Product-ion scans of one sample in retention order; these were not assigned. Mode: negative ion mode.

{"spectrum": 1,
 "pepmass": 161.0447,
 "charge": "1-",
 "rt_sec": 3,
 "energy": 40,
 "peakList": {"62.3484": 100,"157.4680": 83,"87.4480": 78,"78.2395": 78,"57.7457": 75,"129.9586": 74,"79.5596": 74,"93.4536": 66}}

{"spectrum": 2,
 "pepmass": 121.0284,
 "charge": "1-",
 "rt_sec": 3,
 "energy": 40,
 "peakList": {"66.0312": 100,"105.4809": 95,"66.7477": 85,"54.7124": 84}}

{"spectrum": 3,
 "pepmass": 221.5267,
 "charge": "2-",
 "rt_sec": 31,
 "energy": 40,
 "peakList": {"73.0283": 100,"203.0913": 90,"87.0439": 83,"59.0126": 80,"101.0596": 75,"131.0702": 63,"206.0219": 52,"161.0816": 51,"173.0814": 46,"117.0544": 41}}

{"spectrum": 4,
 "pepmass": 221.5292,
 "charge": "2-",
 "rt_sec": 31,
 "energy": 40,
 "peakList": {"206.0215": 100,"103.9191": 90,"73.0283": 77,"87.0440": 74,"190.9976": 71,"59.0126": 60,"101.0596": 58,"203.0907": 53,"161.0830": 46,"87.9248": 42}}

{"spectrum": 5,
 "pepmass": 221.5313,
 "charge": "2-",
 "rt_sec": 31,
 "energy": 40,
 "peakList": {"103.9192": 100,"206.0218": 75,"190.9979": 57,"87.9242": 46,"132.9598": 36,"59.0131": 27,"101.0606": 19,"87.0445": 18,"177.9582": 18,"88.9689": 17}}

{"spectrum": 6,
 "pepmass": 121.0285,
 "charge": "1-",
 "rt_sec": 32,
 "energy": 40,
 "peakList": {"121.0284": 100,"89.8767": 5,"90.1640": 5}}

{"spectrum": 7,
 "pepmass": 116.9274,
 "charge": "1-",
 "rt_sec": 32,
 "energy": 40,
 "peakList": {"116.9277": 100,"99.9257": 26,"62.4047": 6,"58.7462": 6,"60.3706": 6,"86.7298": 6,"90.3618": 5}}

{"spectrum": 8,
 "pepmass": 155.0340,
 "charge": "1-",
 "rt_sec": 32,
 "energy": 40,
 "peakList": {"110.9832": 100,"126.9024": 38,"155.0356": 33,"66.9934": 25,"83.0126": 14,"87.0075": 14,"78.9578": 12,"111.0450": 8,"140.0120": 7,"96.9693": 7}}

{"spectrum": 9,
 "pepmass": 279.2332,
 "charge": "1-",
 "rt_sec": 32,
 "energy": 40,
 "peakList": {"148.9568": 100,"120.9612": 83,"279.2334": 77,"146.9604": 42,"250.9201": 37,"164.9268": 36,"174.9555": 28,"222.9275": 22,"136.9327": 16,"214.9290": 16}}

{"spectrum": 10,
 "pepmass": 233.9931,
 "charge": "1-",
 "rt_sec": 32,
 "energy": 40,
 "peakList": {"187.9899": 100,"134.0475": 61,"233.9955": 25,"165.9312": 25,"187.9731": 25,"146.9626": 25,"58.0348": 20}}

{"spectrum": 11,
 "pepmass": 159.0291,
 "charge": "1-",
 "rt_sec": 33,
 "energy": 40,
 "peakList": {"130.9826": 100,"102.9876": 32,"86.9927": 11,"114.9876": 8,"70.9977": 6,"159.0294": 5}}

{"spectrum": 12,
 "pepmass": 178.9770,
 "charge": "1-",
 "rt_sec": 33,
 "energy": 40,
 "peakList": {"134.9869": 100,"150.9531": 40,"90.9969": 38,"178.9771": 34,"122.9580": 13,"110.9745": 3}}

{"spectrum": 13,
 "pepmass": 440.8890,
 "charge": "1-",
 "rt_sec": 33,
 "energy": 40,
 "peakList": {"174.9555": 100,"304.9140": 79,"146.9603": 61,"214.2058": 22,"300.9833": 10,"118.9666": 6,"214.1721": 6,"301.0434": 5,"214.1318": 5,"304.7318": 5}}

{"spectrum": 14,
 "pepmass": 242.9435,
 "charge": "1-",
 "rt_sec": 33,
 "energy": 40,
 "peakList": {"174.9554": 100,"146.9603": 70,"118.9651": 13,"216.9991": 4}}

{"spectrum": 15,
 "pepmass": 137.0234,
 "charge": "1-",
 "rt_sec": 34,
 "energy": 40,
 "peakList": {"62.3691": 100,"130.7713": 85,"66.2595": 73}}

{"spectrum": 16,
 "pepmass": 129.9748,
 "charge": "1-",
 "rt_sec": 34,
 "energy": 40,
 "peakList": {"62.3753": 100,"113.1213": 90,"53.7869": 90,"79.0749": 88,"62.3784": 87,"51.9363": 84,"120.7512": 80}}

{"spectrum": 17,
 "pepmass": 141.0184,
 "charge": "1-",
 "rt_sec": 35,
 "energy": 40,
 "peakList": {"57.3380": 100,"79.1074": 92,"55.9976": 82,"66.0982": 76,"118.8222": 76,"60.8612": 74,"62.5832": 74}}

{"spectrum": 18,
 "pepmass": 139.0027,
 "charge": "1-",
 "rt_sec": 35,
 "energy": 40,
 "peakList": {"93.1769": 100,"62.3896": 87,"68.4958": 79,"120.1900": 79,"80.4329": 78,"92.9850": 73,"55.8839": 71,"50.2483": 69}}

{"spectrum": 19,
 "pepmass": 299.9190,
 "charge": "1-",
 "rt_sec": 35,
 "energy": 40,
 "peakList": {"216.2009": 100,"216.2279": 74,"187.9444": 65,"231.9345": 46,"234.0891": 20,"51.0257": 18,"178.1752": 18,"93.0061": 16}}

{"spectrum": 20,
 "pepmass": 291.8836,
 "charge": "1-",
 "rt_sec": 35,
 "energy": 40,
 "peakList": {"217.8577": 100,"62.3778": 22,"60.8731": 18,"159.0417": 16,"275.0928": 16,"52.4220": 15,"55.7451": 13,"55.1509": 12}}

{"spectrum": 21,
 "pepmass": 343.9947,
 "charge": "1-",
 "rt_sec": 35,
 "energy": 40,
 "peakList": {"301.0053": 100,"343.9989": 86,"300.0107": 61,"98.8804": 51,"303.8374": 50,"238.8699": 45,"77.9290": 44,"95.0914": 41,"78.0119": 41}}

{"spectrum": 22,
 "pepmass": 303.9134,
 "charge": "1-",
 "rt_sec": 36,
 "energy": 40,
 "peakList": {"220.1750": 100,"220.2012": 64,"300.9754": 46,"301.0092": 36,"110.9950": 28}}

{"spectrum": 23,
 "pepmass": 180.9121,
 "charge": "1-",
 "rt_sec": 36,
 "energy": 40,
 "peakList": {"136.9825": 100,"92.9925": 48,"92.9188": 42,"112.9844": 33,"136.9088": 32,"166.0264": 19,"152.9166": 13,"151.0027": 10,"59.0126": 7,"71.0127": 7}}

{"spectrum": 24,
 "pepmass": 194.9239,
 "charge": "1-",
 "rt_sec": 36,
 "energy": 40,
 "peakList": {"92.9285": 100,"130.9928": 90,"75.0080": 46,"78.9583": 45,"148.9185": 44,"166.9443": 39,"150.9158": 35,"176.8958": 35,"194.9246": 34,"127.0027": 32}}

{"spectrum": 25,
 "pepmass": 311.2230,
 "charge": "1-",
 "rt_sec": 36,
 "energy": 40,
 "peakList": {"174.9553": 100,"146.9601": 49,"218.0520": 22,"311.2276": 12,"118.9655": 9,"242.9456": 9,"136.9100": 8,"300.9884": 8,"92.9198": 7,"180.9010": 5}}

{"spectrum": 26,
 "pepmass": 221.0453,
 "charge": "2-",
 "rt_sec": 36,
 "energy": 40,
 "peakList": {"192.9282": 100,"206.0214": 69,"174.9180": 53,"221.0479": 41,"191.0009": 39,"202.9149": 23,"92.9952": 21,"301.0038": 18,"113.0015": 14,"176.9358": 14}}

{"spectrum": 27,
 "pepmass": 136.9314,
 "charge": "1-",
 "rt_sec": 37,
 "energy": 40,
 "peakList": {"62.3868": 100,"50.1319": 93,"100.7341": 88,"108.5584": 79}}

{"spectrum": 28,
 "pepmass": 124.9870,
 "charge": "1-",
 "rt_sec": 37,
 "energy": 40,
 "peakList": {"123.4063": 100,"62.1389": 81,"63.0704": 81,"53.2753": 79,"85.9168": 76,"57.2950": 75,"93.5254": 75}}

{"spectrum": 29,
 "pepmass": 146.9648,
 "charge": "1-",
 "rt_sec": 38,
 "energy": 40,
 "peakList": {"112.8352": 100,"109.7239": 95,"144.1559": 94,"62.9052": 83}}

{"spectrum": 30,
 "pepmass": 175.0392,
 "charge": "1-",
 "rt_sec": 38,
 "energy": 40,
 "peakList": {"146.9603": 100,"118.9652": 31}}

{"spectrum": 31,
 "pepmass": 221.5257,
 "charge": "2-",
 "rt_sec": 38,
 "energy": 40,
 "peakList": {"192.9288": 100,"218.6511": 66,"206.0247": 58,"174.9202": 52,"191.0012": 41,"300.9943": 24,"202.9151": 19,"92.9957": 17,"87.9244": 17,"175.9189": 16}}

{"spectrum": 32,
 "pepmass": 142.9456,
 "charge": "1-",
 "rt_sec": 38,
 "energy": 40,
 "peakList": {"106.2501": 100,"57.5997": 95,"116.4021": 92,"97.3213": 88,"64.9809": 87}}

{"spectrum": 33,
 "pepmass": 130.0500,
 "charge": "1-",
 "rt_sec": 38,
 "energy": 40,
 "peakList": {"62.3921": 100,"116.3142": 67,"64.0686": 64,"71.9561": 58}}

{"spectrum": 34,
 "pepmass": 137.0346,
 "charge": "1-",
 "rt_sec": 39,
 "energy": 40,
 "peakList": {"105.4890": 100,"62.3494": 92,"53.8077": 79}}

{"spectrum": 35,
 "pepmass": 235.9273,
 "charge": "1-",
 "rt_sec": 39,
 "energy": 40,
 "peakList": {"221.5511": 100,"132.9913": 40,"221.5754": 37,"67.1781": 37,"60.7107": 35,"72.6084": 34,"55.3623": 32,"67.0846": 31,"80.1196": 29}}

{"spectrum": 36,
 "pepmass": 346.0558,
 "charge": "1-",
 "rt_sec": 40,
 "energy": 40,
 "peakList": {"215.2759": 100,"78.9585": 87,"346.0578": 72,"300.9956": 64,"96.9688": 44,"315.9187": 35,"138.1162": 35}}

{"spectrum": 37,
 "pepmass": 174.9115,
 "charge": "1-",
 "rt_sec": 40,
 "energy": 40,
 "peakList": {"146.9603": 100,"118.9652": 30}}

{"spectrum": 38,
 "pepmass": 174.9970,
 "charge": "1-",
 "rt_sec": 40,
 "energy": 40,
 "peakList": {"146.9603": 100,"118.9652": 31}}

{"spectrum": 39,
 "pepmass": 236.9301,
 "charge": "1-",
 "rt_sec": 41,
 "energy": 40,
 "peakList": {"219.0137": 100,"189.0635": 83,"125.0357": 81,"186.8274": 75}}

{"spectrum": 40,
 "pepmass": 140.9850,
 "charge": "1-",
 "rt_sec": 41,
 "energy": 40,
 "peakList": {"65.3069": 100,"132.6640": 98,"77.7813": 89}}

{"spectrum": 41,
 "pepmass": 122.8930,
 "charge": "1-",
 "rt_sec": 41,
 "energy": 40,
 "peakList": {"76.2606": 100,"74.0065": 100,"111.1514": 89,"94.0388": 87,"92.5551": 86,"55.3150": 85,"61.6152": 85}}

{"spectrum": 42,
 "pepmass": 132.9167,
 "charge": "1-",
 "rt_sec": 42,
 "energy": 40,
 "peakList": {"62.3874": 100,"122.6303": 62,"51.2591": 58,"116.2404": 56}}

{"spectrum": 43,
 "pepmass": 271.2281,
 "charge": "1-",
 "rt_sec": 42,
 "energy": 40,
 "peakList": {"271.2317": 100,"252.8966": 39,"50.9931": 36,"142.1565": 34}}

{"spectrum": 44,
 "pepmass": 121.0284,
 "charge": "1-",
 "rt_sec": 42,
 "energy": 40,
 "peakList": {"121.0284": 100,"103.3844": 5}}

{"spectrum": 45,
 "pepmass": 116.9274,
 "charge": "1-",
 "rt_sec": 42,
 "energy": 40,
 "peakList": {"116.9276": 100,"62.3663": 14}}

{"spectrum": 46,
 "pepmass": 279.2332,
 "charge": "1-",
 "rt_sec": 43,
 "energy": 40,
 "peakList": {"279.2343": 100,"164.9291": 25,"204.9469": 22,"232.9895": 19,"60.0435": 16}}

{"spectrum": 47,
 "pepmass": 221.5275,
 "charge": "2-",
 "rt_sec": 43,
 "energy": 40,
 "peakList": {"192.9286": 100,"218.1714": 69,"174.9182": 55,"206.0237": 32,"202.9134": 24,"300.9823": 24,"191.0002": 22,"158.9246": 16,"193.9294": 13,"113.0009": 13}}

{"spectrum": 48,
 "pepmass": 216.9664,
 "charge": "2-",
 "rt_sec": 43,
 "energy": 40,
 "peakList": {"221.5510": 100,"146.9617": 78,"148.9492": 47,"300.9995": 35,"186.0042": 32,"178.0240": 30,"271.9502": 29,"56.1788": 27}}

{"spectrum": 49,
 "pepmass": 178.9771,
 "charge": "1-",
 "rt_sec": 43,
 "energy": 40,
 "peakList": {"134.9870": 100,"90.9970": 39,"178.9790": 33,"150.9533": 12,"122.9581": 5}}

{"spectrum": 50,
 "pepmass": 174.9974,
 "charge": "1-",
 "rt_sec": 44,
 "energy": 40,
 "peakList": {"146.9603": 100,"118.9652": 30}}

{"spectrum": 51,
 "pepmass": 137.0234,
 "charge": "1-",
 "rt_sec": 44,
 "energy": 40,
 "peakList": {"128.8319": 100,"55.9211": 87,"70.0682": 81}}

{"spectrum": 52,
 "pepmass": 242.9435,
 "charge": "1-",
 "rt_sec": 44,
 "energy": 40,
 "peakList": {"174.9555": 100,"146.9603": 74,"118.9654": 12,"217.7763": 11}}

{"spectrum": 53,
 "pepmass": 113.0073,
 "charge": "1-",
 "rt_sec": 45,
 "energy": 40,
 "peakList": {"50.0154": 100,"108.9900": 99,"68.9950": 99,"65.8977": 94,"61.0084": 91}}

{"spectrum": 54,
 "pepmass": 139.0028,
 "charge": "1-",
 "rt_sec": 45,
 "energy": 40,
 "peakList": {"62.3819": 100,"131.8871": 89,"98.8688": 82,"79.6657": 81,"55.1902": 77}}

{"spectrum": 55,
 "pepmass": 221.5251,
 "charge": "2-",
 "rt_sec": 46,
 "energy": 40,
 "peakList": {"192.9283": 100,"174.9182": 50,"219.2129": 34,"206.0239": 33,"219.1856": 32,"191.0007": 21,"300.9759": 16,"301.0088": 14,"202.9153": 13,"152.9957": 12}}

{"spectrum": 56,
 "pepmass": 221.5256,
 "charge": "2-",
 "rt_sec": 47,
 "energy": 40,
 "peakList": {"192.9285": 100,"174.9181": 62,"217.2193": 52,"217.1924": 36,"206.0239": 29,"300.9866": 27,"92.9950": 20,"193.9299": 18,"190.9986": 17,"99.8919": 15}}

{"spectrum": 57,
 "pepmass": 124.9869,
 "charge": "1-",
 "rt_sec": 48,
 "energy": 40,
 "peakList": {"112.3597": 100,"68.9504": 92,"80.9720": 89,"75.8767": 83}}

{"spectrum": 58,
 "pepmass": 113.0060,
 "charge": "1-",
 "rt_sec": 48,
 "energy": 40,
 "peakList": {"68.9950": 100,"81.5597": 64,"59.5770": 55,"66.8173": 52}}

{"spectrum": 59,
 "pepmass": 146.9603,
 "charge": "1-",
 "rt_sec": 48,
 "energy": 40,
 "peakList": {"62.3508": 100,"135.2974": 96,"91.9757": 92,"122.9225": 91,"62.7699": 91,"145.2123": 90,"103.9818": 88,"75.8200": 83,"62.6326": 77}}

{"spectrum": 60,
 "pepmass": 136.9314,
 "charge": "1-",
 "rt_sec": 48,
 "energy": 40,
 "peakList": {"92.3556": 100,"62.3964": 96,"79.9852": 96,"122.6087": 89,"98.9745": 87,"78.1408": 83,"51.5857": 73}}

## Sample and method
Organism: Triticum aestivum
Mass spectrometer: Thermo Q Exactive HF-X Orbitrap
Preparation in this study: Grains (100 mg) ground in liquid nitrogen, extracted with 80% methanol, diluted to 53% methanol. Hypersil Gold C18 column, 12-min gradient, Q Exactive HF-X, positive and negative polarity.
Strain: Zhoumai 22
Material: grain
Extract: 80% methanol
Method: negative polarity, C18
Sample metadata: sample source: wheat grains
Dataset: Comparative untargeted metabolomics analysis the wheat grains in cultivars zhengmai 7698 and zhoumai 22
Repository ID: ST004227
